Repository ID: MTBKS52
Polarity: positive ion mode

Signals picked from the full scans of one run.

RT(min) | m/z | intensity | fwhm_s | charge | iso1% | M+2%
9.47 | 102.130 | 7.1e0 | 4 | - | - | -
9.47 | 176.978 | 7.1e0 | 5 | - | - | -
9.48 | 365.136 | 3.0e0 | 4 | - | - | -
9.49 | 109.021 | 5.1e0 | 7 | - | - | -
9.50 | 111.520 | 1.7e1 | 10 | - | - | -
9.50 | 101.505 | 6.5e0 | 5 | - | - | -
9.50 | 101.013 | 3.0e0 | 4 | - | - | -
9.51 | 115.969 | 2.1e1 | 4 | - | - | -
9.52 | 158.001 | 1.8e1 | 9 | - | - | -
9.52 | 204.973 | 4.1e0 | 3 | - | - | -
9.52 | 163.992 | 3.0e0 | 4 | - | - | -
9.52 | 139.993 | 2.8e1 | 4 | - | - | -
9.52 | 149.018 | 3.0e0 | 6 | - | - | -
9.53 | 140.999 | 1.1e1 | 7 | - | - | -
9.54 | 117.966 | 1.0e1 | 10 | - | - | -
9.55 | 241.890 | 2.7e1 | 8 | - | - | -
9.55 | 114.977 | 9.1e0 | 4 | - | - | -
9.56 | 102.034 | 6.1e0 | 4 | - | - | -
9.57 | 236.942 | 6.1e0 | 5 | - | - | -
9.58 | 112.964 | 1.6e1 | 4 | - | - | -
9.58 | 112.521 | 1.1e1 | 3 | - | - | -
9.58 | 102.014 | 5.1e0 | 4 | - | - | -
9.58 | 147.969 | 7.7e0 | 6 | - | - | -
9.58 | 131.977 | 6.1e0 | 4 | - | - | -
9.59 | 154.991 | 2.1e1 | 6 | - | - | -
9.59 | 145.932 | 1.5e1 | 4 | - | - | -
9.60 | 184.989 | 2.1e1 | 3 | - | - | -
9.60 | 117.933 | 7.1e0 | 3 | - | - | -
9.61 | 100.951 | 3.0e0 | 5 | - | - | -
9.61 | 193.937 | 3.0e0 | 7 | - | - | -
9.62 | 143.956 | 1.5e1 | 4 | - | - | -
9.63 | 144.985 | 7.5e0 | 4 | - | - | -
9.63 | 102.094 | 5.1e0 | 3 | - | - | -
9.63 | 273.877 | 4.1e0 | 3 | - | - | -
9.63 | 275.209 | 1.0e1 | 4 | - | - | -
9.64 | 153.004 | 5.1e0 | 2 | - | - | -
9.65 | 114.972 | 1.2e1 | 4 | - | - | -
9.67 | 102.019 | 1.0e1 | 2 | - | - | -
9.67 | 112.960 | 9.2e0 | 5 | - | - | -
9.68 | 182.981 | 2.2e1 | 5 | - | - | -
9.68 | 141.001 | 1.3e1 | 4 | - | - | -
9.68 | 153.987 | 1.1e1 | 7 | - | - | -
9.68 | 100.013 | 9.1e0 | 6 | - | - | -
9.68 | 110.521 | 6.1e0 | 3 | - | - | -
9.68 | 114.976 | 5.7e0 | 4 | - | - | -
9.69 | 145.930 | 1.1e1 | 5 | - | - | -
9.69 | 417.242 | 4.1e0 | 5 | - | - | -
9.69 | 282.231 | 4.1e0 | 5 | - | - | -
9.69 | 111.522 | 2.0e1 | 11 | - | - | -
9.69 | 109.018 | 3.0e0 | 5 | - | - | -
9.70 | 184.984 | 2.1e1 | 6 | - | - | -
9.70 | 100.007 | 7.4e0 | 5 | - | - | -
9.70 | 102.035 | 6.1e0 | 2 | - | - | -
9.70 | 147.973 | 4.1e0 | 4 | - | - | -
9.71 | 169.980 | 1.6e1 | 3 | - | - | -
9.71 | 117.958 | 1.0e1 | 8 | - | - | -
9.71 | 185.991 | 5.1e0 | 5 | - | - | -
9.72 | 182.987 | 2.4e1 | 8 | - | - | -
9.72 | 242.893 | 5.1e0 | 4 | - | - | -
9.74 | 139.990 | 2.9e1 | 16 | - | - | -
9.74 | 114.967 | 8.1e0 | 7 | - | - | -
9.74 | 102.128 | 7.4e0 | 3 | - | - | -
9.74 | 236.939 | 5.1e0 | 4 | - | - | -
9.75 | 241.892 | 2.9e1 | 5 | - | - | -
9.75 | 275.203 | 1.0e1 | 8 | - | - | -
9.75 | 159.978 | 7.1e0 | 5 | - | - | -
9.75 | 140.992 | 2.3e1 | 6 | - | - | -
9.75 | 159.968 | 1.0e1 | 5 | - | - | -
9.75 | 137.985 | 7.1e0 | 4 | - | - | -
9.75 | 259.901 | 6.1e0 | 4 | - | - | -
9.75 | 213.890 | 6.1e0 | 3 | - | - | -
9.75 | 163.989 | 5.1e0 | 3 | - | - | -
9.76 | 116.975 | 5.1e0 | 7 | - | - | -
9.76 | 155.976 | 4.1e0 | 6 | - | - | -
9.77 | 154.992 | 2.1e1 | 6 | - | - | -
9.77 | 113.013 | 1.2e1 | 4 | - | - | -
9.78 | 110.020 | 3.5e1 | 55 | - | - | -
9.78 | 112.520 | 1.1e1 | 3 | - | - | -
9.78 | 101.071 | 8.1e0 | 8 | - | - | -
9.78 | 127.971 | 6.1e0 | 4 | - | - | -
9.80 | 100.510 | 2.7e1 | 43 | - | - | -
9.81 | 109.521 | 6.1e0 | 5 | - | - | -
9.83 | 182.980 | 2.0e1 | 3 | - | - | -
9.83 | 156.970 | 8.9e0 | 3 | - | - | -
9.83 | 149.025 | 4.1e0 | 4 | - | - | -
9.84 | 241.890 | 3.0e1 | 3 | - | - | -
9.84 | 138.972 | 8.1e0 | 4 | - | - | -
9.85 | 113.018 | 1.5e1 | 4 | - | - | -
9.86 | 101.012 | 4.1e0 | 3 | - | - | -
9.87 | 100.012 | 8.1e0 | 5 | - | - | -
9.87 | 102.507 | 3.0e0 | 3 | - | - | -
9.87 | 100.953 | 3.0e0 | 4 | - | - | -
9.88 | 111.988 | 1.6e1 | 7 | - | - | -
9.88 | 114.970 | 1.1e1 | 5 | - | - | -
9.88 | 125.970 | 5.1e0 | 4 | - | - | -
9.89 | 158.010 | 1.2e1 | 9 | - | - | -
9.89 | 243.900 | 9.1e0 | 5 | - | - | -
9.89 | 131.970 | 3.0e0 | 3 | - | - | -
9.90 | 111.984 | 2.1e1 | 5 | - | - | -
9.91 | 113.519 | 5.1e0 | 4 | - | - | -
